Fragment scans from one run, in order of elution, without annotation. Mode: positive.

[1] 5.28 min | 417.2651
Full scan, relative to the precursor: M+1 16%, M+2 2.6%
86.0986 (27)
116.0754 (4)
156.1194 (4)
158.0959 (6)
175.1239 (24)
197.1369 (3)
225.1326 (8)
271.1826 (12)
399.2481 (5)
417.2643 (100)

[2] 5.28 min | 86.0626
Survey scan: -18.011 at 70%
44.0514 (86)
50.9651 (86)
54.0359 (86)
56.0524 (100)
57.0585 (86)
57.9526 (86)
65.0757 (86)
66.0303 (86)
67.0230 (86)
69.0061 (86)

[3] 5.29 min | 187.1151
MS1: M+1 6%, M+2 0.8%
70.0678 (100)

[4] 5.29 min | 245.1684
46.0654 (4)
58.9951 (4)
68.0521 (4)
70.0655 (100)
80.0512 (6)
102.9696 (4)
113.1120 (4)
114.0361 (4)
116.0757 (4)
140.0765 (4)

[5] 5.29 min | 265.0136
59.0469 (3)
70.0678 (3)
81.0426 (6)
101.9057 (3)
103.0081 (3)
122.0745 (100)
144.0564 (9)
196.9697 (9)
223.9917 (25)
251.9799 (6)

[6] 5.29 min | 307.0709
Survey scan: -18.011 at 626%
112.0235 (40)
116.0181 (30)
140.0199 (50)
144.9315 (30)
158.0309 (20)
169.0500 (20)
186.0313 (100)
197.0447 (20)
215.0614 (20)
243.0521 (50)

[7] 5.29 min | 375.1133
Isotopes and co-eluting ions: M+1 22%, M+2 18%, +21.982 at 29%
55.0572 (33)
120.0488 (33)
121.0534 (67)
140.0249 (33)
152.0067 (33)
156.0829 (33)
168.1357 (33)
175.1188 (33)
176.8826 (100)
216.0228 (33)

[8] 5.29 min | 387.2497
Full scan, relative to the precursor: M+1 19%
72.0843 (100)
104.0578 (67)
111.0750 (33)
115.0875 (67)
142.0695 (33)
145.1058 (33)
175.1281 (100)
182.0884 (33)
209.1017 (33)
257.1685 (67)

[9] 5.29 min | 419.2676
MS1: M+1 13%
57.0712 (8)
71.0879 (13)
86.0975 (16)
87.1006 (8)
175.1225 (23)
176.1208 (10)
177.1275 (8)
271.1833 (8)
273.1935 (13)
419.2716 (100)

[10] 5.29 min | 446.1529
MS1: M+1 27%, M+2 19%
46.0291 (33)
60.0827 (33)
116.0817 (33)
118.0875 (33)
131.1227 (67)
139.1167 (67)
159.1760 (33)
176.8769 (33)
416.0175 (67)
419.2802 (100)

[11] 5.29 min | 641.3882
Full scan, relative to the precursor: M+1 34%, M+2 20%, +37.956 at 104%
115.0634 (6)
226.1254 (6)
231.9979 (6)
285.1331 (6)
348.0734 (6)
354.1988 (12)
393.7670 (6)
453.2570 (17)
524.3089 (12)
641.3919 (100)

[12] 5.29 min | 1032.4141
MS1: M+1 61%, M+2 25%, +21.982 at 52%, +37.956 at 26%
40.9515 (4)
112.0488 (4)
184.1327 (4)
295.0640 (4)
324.1389 (4)
354.1803 (4)
423.3186 (9)
525.4036 (13)
641.4061 (9)
1032.4210 (100)

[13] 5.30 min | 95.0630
41.0046 (43)
42.0314 (43)
44.9542 (43)
46.9866 (43)
50.9279 (43)
54.0338 (100)
55.0406 (43)
57.9890 (43)
68.0532 (100)
78.0160 (50)

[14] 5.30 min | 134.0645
41.0406 (67)
42.0342 (33)
48.9006 (33)
58.0661 (67)
64.9307 (100)
67.0219 (33)
70.0737 (67)
74.0315 (33)
77.0483 (33)
78.0036 (33)

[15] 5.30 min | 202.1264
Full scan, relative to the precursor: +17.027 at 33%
43.9861 (20)
56.0492 (100)
56.9641 (20)
58.0661 (20)
58.9994 (40)
84.0469 (80)
118.0737 (40)
119.0792 (40)
156.0478 (40)
161.0842 (40)

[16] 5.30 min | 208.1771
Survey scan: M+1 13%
43.0175 (3)
56.0524 (7)
57.0373 (3)
59.0512 (3)
74.0629 (7)
123.0672 (7)
178.1333 (7)
192.1436 (19)
193.1482 (32)
208.1760 (100)

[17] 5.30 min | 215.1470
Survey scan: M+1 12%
58.0672 (6)
70.0655 (7)
72.0831 (100)
84.0830 (4)
98.0667 (4)
98.9762 (6)
100.0782 (4)
105.9544 (4)
169.1432 (9)
208.1780 (6)

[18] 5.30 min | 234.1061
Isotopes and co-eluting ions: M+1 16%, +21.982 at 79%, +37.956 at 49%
45.0372 (31)
55.0541 (31)
72.0807 (46)
84.0443 (62)
111.0484 (46)
151.8612 (46)
155.0768 (77)
173.0883 (100)
179.8745 (46)
207.8801 (46)

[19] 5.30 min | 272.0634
50.0601 (50)
60.9595 (50)
70.0643 (100)
75.0263 (50)
83.0578 (50)
84.0469 (50)
87.0468 (50)
97.1032 (50)
155.0768 (100)
173.0864 (100)

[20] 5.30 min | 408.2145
60.0468 (30)
72.0855 (30)
126.0567 (100)
138.0678 (30)
144.0699 (75)
168.0811 (30)
186.0811 (75)
204.1022 (45)
205.1314 (60)
208.1071 (30)

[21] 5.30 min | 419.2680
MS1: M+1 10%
71.0867 (7)
86.1001 (24)
149.0307 (11)
156.1181 (7)
158.0963 (7)
175.1281 (11)
176.1282 (7)
273.1958 (11)
401.2623 (11)
419.2687 (100)

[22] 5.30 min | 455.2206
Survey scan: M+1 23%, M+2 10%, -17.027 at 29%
63.0187 (33)
71.0618 (33)
107.8798 (33)
166.0955 (67)
223.1071 (67)
299.1215 (67)
395.1850 (100)
418.3455 (67)
419.2687 (100)
437.2118 (100)

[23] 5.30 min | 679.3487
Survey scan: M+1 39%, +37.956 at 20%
43.0369 (6)
46.0530 (6)
136.9817 (6)
198.7726 (6)
240.9707 (6)
241.2894 (6)
311.9984 (6)
314.1643 (6)
455.2159 (11)
679.3409 (100)

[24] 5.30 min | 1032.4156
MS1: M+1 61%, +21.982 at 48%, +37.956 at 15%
76.9238 (7)
97.8594 (7)
191.9664 (7)
266.9692 (7)
410.0396 (13)
428.0595 (13)
525.3971 (20)
679.3446 (26)
981.3026 (13)
1032.4301 (100)

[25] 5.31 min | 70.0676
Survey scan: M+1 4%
41.0351 (5)
42.0341 (5)
43.0571 (12)
45.0381 (5)
47.3659 (6)
49.0038 (5)
54.0751 (12)
68.0578 (6)
68.3027 (6)
70.0689 (100)

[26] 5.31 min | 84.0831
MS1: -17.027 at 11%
41.0387 (18)
42.0350 (100)
43.0193 (18)
44.0029 (3)
44.9994 (3)
53.9997 (4)
56.0513 (11)
56.9905 (4)
68.0462 (4)
70.0642 (4)

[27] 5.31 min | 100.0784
41.0279 (100)
42.0332 (40)
43.0221 (40)
44.0113 (20)
45.0343 (20)
55.0593 (20)
56.0597 (40)
58.0553 (40)
59.0468 (40)
100.0809 (40)

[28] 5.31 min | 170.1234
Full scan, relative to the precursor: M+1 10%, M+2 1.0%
55.0551 (1)
56.0513 (1)
58.0693 (1)
83.0756 (3)
84.0816 (7)
96.0700 (1)
100.0795 (2)
124.0935 (2)
128.0732 (7)
170.1223 (100)

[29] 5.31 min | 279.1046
57.0691 (5)
121.0347 (2)
149.0289 (100)
170.1241 (11)
201.0516 (8)
279.1018 (8)

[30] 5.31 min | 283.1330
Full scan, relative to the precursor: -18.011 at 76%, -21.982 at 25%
57.0723 (12)
67.0448 (12)
81.0527 (12)
122.0775 (50)
123.0842 (25)
139.1000 (25)
144.0546 (50)
149.0289 (100)
201.0516 (38)
279.0948 (25)

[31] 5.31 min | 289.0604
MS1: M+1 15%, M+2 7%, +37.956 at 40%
58.9972 (23)
86.0987 (23)
98.0095 (23)
112.0234 (47)
116.0180 (23)
128.1066 (23)
140.0198 (95)
158.0378 (35)
186.0311 (100)
243.0453 (65)

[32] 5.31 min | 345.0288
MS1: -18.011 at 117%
60.9090 (50)
69.9443 (50)
70.0666 (100)
81.0577 (50)
89.0578 (50)
98.9859 (50)
105.0463 (50)
112.0234 (50)
176.8843 (100)
186.0350 (100)

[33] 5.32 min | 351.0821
84.9874 (50)
94.9314 (50)
120.9373 (50)
123.0546 (50)
123.8822 (50)
127.0510 (50)
136.0620 (100)
136.9322 (50)
144.9347 (50)
162.0630 (50)

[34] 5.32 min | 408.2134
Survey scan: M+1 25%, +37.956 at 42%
72.0843 (31)
82.0642 (31)
84.0455 (31)
96.0452 (31)
126.0550 (100)
144.0681 (77)
168.0700 (46)
186.0829 (77)
204.0940 (62)
205.1252 (77)

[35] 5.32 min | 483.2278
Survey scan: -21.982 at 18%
101.0477 (50)
116.0771 (50)
125.0645 (50)
153.9359 (50)
186.0829 (50)
188.1186 (50)
204.0920 (50)
205.1232 (50)
212.7980 (50)
280.1476 (100)

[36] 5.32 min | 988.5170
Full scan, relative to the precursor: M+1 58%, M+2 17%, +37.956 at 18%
85.0859 (6)
92.9143 (6)
126.0566 (6)
176.9703 (6)
228.0503 (6)
328.7218 (6)
333.0369 (6)
406.8667 (6)
436.1512 (6)
988.5262 (100)

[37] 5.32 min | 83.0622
40.0242 (2)
41.0622 (2)
41.9140 (2)
42.0360 (100)
43.0387 (2)
44.0365 (2)
44.9486 (2)
47.0569 (3)
56.0513 (3)
83.0629 (5)

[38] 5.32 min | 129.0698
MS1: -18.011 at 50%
41.0379 (2)
42.0360 (11)
44.0477 (2)
55.0562 (4)
56.0597 (4)
59.0609 (4)
70.0655 (7)
82.0541 (7)
83.0616 (100)
100.0402 (4)

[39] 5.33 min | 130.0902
41.0433 (6)
42.0351 (6)
43.0553 (6)
44.0505 (6)
56.0503 (9)
67.0553 (6)
70.0655 (100)
71.0524 (6)
83.0616 (6)
84.0830 (13)

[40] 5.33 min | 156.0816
56.0492 (11)
58.0651 (5)
66.0338 (5)
68.0486 (7)
81.0490 (7)
82.0554 (9)
83.0604 (52)
93.0486 (34)
95.0672 (9)
110.0746 (100)

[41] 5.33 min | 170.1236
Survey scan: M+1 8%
55.0562 (2)
58.0651 (1)
82.0656 (1)
83.0757 (2)
84.0817 (4)
96.0811 (1)
100.0782 (1)
124.0905 (2)
128.0750 (8)
170.1243 (100)

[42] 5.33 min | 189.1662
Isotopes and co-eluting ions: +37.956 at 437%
70.0655 (8)
72.0474 (5)
82.0694 (5)
83.0719 (5)
84.0817 (24)
85.0873 (5)
98.1001 (5)
106.9084 (8)
128.0718 (8)
170.1243 (100)

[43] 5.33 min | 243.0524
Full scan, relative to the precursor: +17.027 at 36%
58.0522 (33)
70.0667 (67)
82.0707 (33)
84.0804 (67)
85.0769 (100)
86.0597 (67)
88.0449 (67)
111.0603 (67)
153.1073 (67)
215.0553 (67)

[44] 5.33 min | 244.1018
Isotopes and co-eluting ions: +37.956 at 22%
52.0787 (5)
70.0678 (10)
72.0820 (5)
82.0529 (5)
83.0629 (16)
84.0469 (26)
93.0473 (5)
95.0617 (10)
110.0731 (100)
111.0603 (10)

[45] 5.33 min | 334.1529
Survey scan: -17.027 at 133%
55.9998 (20)
68.9407 (20)
70.0667 (20)
84.0469 (40)
110.0746 (40)
111.0129 (20)
120.0812 (40)
147.0797 (60)
159.0963 (100)
170.0657 (40)

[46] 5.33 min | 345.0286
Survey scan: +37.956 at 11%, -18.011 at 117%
70.0655 (100)
72.0987 (33)
84.0456 (33)
98.9860 (33)
126.0267 (33)
130.9345 (67)
153.9065 (33)
159.0945 (33)
160.1866 (33)
173.0939 (33)

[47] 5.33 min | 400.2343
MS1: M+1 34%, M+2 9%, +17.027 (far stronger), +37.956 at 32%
70.0655 (100)
116.0742 (75)
127.0860 (50)
155.0856 (75)
169.1487 (50)
212.1121 (75)
271.0746 (50)
272.1494 (50)
283.1882 (75)
311.1824 (50)

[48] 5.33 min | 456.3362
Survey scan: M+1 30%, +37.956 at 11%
72.0844 (10)
84.0817 (7)
86.0936 (3)
129.1077 (7)
147.1240 (7)
185.1755 (10)
213.1634 (7)
226.1614 (10)
244.1731 (100)
357.2657 (7)

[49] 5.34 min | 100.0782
42.0360 (67)
43.0194 (100)
44.0178 (33)
49.0776 (33)
56.0524 (33)
58.0372 (33)
59.0620 (33)
67.0357 (33)
69.0353 (33)
100.0768 (67)

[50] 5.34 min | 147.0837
44.0533 (25)
56.0513 (10)
58.9951 (15)
64.9284 (100)
67.0553 (10)
84.0817 (46)
91.0611 (15)
101.0224 (25)
105.9573 (20)
133.9671 (15)

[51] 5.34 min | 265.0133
42.0715 (6)
43.0037 (6)
64.9273 (6)
80.0513 (6)
81.0477 (12)
122.0730 (100)
144.0514 (38)
154.0634 (12)
196.9738 (31)
223.9834 (69)

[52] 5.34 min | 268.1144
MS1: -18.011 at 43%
59.0534 (5)
72.0796 (11)
73.0313 (11)
122.0776 (11)
136.0622 (100)
147.9844 (11)
196.9738 (11)
223.9876 (93)
251.0016 (16)
251.9889 (11)

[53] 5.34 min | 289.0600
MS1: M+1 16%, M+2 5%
46.0701 (8)
112.0250 (32)
116.0227 (24)
140.0183 (61)
158.0363 (32)
186.0294 (100)
197.0448 (16)
214.0240 (16)
215.0573 (16)
243.0566 (40)

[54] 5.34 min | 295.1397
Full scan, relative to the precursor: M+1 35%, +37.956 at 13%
45.0466 (11)
73.0157 (5)
79.0460 (5)
98.0639 (5)
101.0718 (5)
120.0812 (100)
122.0761 (21)
140.0167 (11)
149.0291 (11)
186.0237 (16)

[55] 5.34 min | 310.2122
60.0577 (27)
70.0678 (100)
98.0611 (53)
122.0714 (66)
170.0693 (53)
171.0715 (66)
180.0763 (40)
189.0820 (53)
198.0838 (40)
213.1326 (53)

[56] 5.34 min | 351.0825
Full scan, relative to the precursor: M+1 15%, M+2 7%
70.0631 (100)
74.9242 (100)
153.0551 (100)
154.1454 (100)
162.9375 (100)
169.1597 (100)
169.9283 (100)
171.0807 (100)
180.0725 (100)
203.9236 (100)

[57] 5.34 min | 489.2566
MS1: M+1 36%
56.9514 (11)
70.0678 (34)
102.0264 (11)
104.0492 (11)
124.0827 (11)
183.1558 (45)
211.1471 (100)
279.1068 (34)
342.1991 (45)
392.2014 (23)

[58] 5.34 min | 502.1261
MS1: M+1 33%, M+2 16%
140.0233 (48)
155.0278 (64)
183.0303 (48)
198.0126 (32)
202.0095 (32)
212.0548 (64)
245.0655 (48)
258.0641 (79)
324.0606 (100)
399.0949 (48)

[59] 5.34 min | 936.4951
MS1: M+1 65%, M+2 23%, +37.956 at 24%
88.8763 (1)
105.8807 (1)
128.0718 (1)
147.1086 (1)
153.1472 (1)
174.9404 (1)
258.0619 (2)
439.2125 (2)
845.7672 (2)
936.5032 (100)

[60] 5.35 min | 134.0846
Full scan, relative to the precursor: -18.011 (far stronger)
41.0432 (6)
43.0535 (12)
44.0505 (6)
45.0325 (12)
58.0661 (100)
64.9284 (43)
68.0497 (19)
70.0690 (51)
74.0266 (12)
88.0660 (12)

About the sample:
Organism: Homo sapiens
Mass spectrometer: ABI Sciex 6600 TripleTOF
Material: breast cancer cells
Strain: MCF-7
Genotype: wild type
This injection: chromatography: Reversed phase; ACQUITY UPLC BEH Amide (100 x 2.1mm,1.7um)
Data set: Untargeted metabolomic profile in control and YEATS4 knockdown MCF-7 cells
